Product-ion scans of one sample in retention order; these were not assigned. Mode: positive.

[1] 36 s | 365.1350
mzs = [132.0524, 146.0147, 176.9904, 177.0212, 181.0548, 181.0905, 188.0860, 207.1116, 220.0406, 222.9813, 223.0922, 227.0210, 287.8048, 318.9343, 319.1872, 320.1210, 329.0089, 334.0938, 337.2072, 338.2029, 340.0421, 361.2491, 363.0251, 363.1434, 365.1327];
intensities = [5, 8, 6, 8, 6, 5, 6, 7, 9, 5, 7, 7, 7, 8, 8, 5, 5, 6, 12, 5, 7, 6, 8, 11, 100];

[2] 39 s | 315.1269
mzs = [105.0359, 149.0606, 150.0644, 226.0676, 244.0376, 270.1034];
intensities = [12, 100, 11, 4, 3, 3];

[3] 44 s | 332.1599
mzs = [85.0997, 97.0294, 105.0354, 123.0556, 135.0737, 136.0623, 140.1142, 148.9035, 149.0069, 149.0605, 149.1188, 150.0639, 165.1474, 179.1053, 181.0893, 186.0359, 201.0198, 216.0616, 219.9563, 222.9372, 249.1079, 260.0426, 266.9169, 269.0279, 287.1639, 309.0003, 313.0417, 314.0864];
intensities = [4, 3, 5, 13, 7, 3, 5, 4, 4, 100, 3, 12, 4, 4, 4, 4, 3, 4, 3, 4, 3, 4, 4, 4, 4, 4, 4, 3];

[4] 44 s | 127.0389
mzs = [81.0727, 84.9099, 84.9610, 96.0103, 98.9835, 102.9722, 108.0318, 108.9970, 109.0390, 110.0539, 117.0234, 120.9839, 123.9933, 127.0393];
intensities = [2, 2, 13, 3, 3, 5, 2, 5, 3, 2, 3, 5, 3, 100];

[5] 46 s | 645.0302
mzs = [126.0549, 227.9597, 238.8949, 242.9409, 282.0808, 296.9816, 304.0885, 326.9883, 335.1945, 337.0213, 345.9898, 351.9553, 363.8651, 382.8125, 386.2628, 396.0920, 441.1740, 454.4614, 484.5455, 501.8862, 525.2347, 533.7524, 549.5089, 552.1772, 567.9807, 570.8206, 570.8765, 624.0060];
intensities = [55, 63, 55, 63, 68, 47, 100, 47, 63, 63, 55, 71, 63, 84, 84, 47, 63, 92, 47, 71, 61, 63, 53, 74, 55, 92, 82, 50];

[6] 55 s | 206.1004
mzs = [117.0700, 118.0627, 119.0693, 142.0736, 144.0821, 146.0604, 147.0637, 159.0912, 164.0253, 166.1237, 170.0652, 188.0719, 189.0735];
intensities = [4, 6, 3, 3, 16, 34, 7, 10, 3, 3, 8, 100, 12];

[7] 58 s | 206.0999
mzs = [105.0059, 105.0341, 117.0598, 118.0629, 142.0692, 144.0796, 146.0597, 159.0950, 160.0827, 170.0504, 188.0705, 189.0751];
intensities = [3, 6, 3, 9, 4, 15, 41, 11, 4, 3, 100, 11];

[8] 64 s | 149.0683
mzs = [99.0058, 99.0332, 105.0351, 105.9633, 126.0410, 129.9783, 136.9295, 137.0090, 138.0386, 139.9914];
intensities = [50, 67, 100, 29, 48, 41, 57, 67, 41, 59];

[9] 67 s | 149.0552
mzs = [77.0384, 84.9585, 88.9679, 95.0463, 105.0341, 106.0396, 112.0720, 123.0808, 131.0533, 132.0026, 132.1013];
intensities = [26, 21, 14, 21, 100, 29, 16, 17, 23, 20, 20];

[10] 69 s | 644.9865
mzs = [130.0599, 168.0401, 180.1000, 186.0782, 228.2834, 255.1207, 330.9458, 337.1047, 338.1051, 340.8607, 353.0450, 357.9026, 372.4265, 391.8951, 403.9229, 419.4480, 431.0976, 433.4244, 439.9904, 450.0575, 463.1632, 484.6598, 488.9301, 512.7474, 550.9108, 556.3655, 558.9855, 591.3781];
intensities = [36, 47, 47, 36, 42, 45, 47, 100, 36, 40, 53, 73, 71, 35, 35, 55, 51, 58, 51, 35, 47, 42, 65, 47, 44, 51, 38, 36];

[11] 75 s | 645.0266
mzs = [138.0530, 142.1417, 160.9947, 187.0533, 305.9945, 334.8679, 337.1089, 344.3482, 351.8746, 365.3734, 366.9517, 407.0651, 408.2450, 412.8755, 416.9728, 418.0039, 422.0539, 459.1592, 463.0945, 469.4056, 498.7706, 521.9570, 525.1030, 549.5257, 572.8562, 590.8265, 615.8118, 643.3059];
intensities = [28, 24, 40, 37, 26, 40, 100, 49, 37, 49, 25, 29, 51, 57, 28, 26, 24, 35, 34, 31, 25, 35, 29, 26, 26, 25, 26, 37];

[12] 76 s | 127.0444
mzs = [84.9604, 85.0284, 97.8740, 102.9708, 104.9437, 108.0407, 116.9888, 117.8426, 120.9780];
intensities = [100, 19, 16, 19, 14, 23, 12, 18, 12];

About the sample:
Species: Homo sapiens
Instrument: impact
Clinical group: healthy
Time: day 2
Material: feces
Method: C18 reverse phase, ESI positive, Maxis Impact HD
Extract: ethanol-water (9:1)
Dataset: Malawi Legume Study
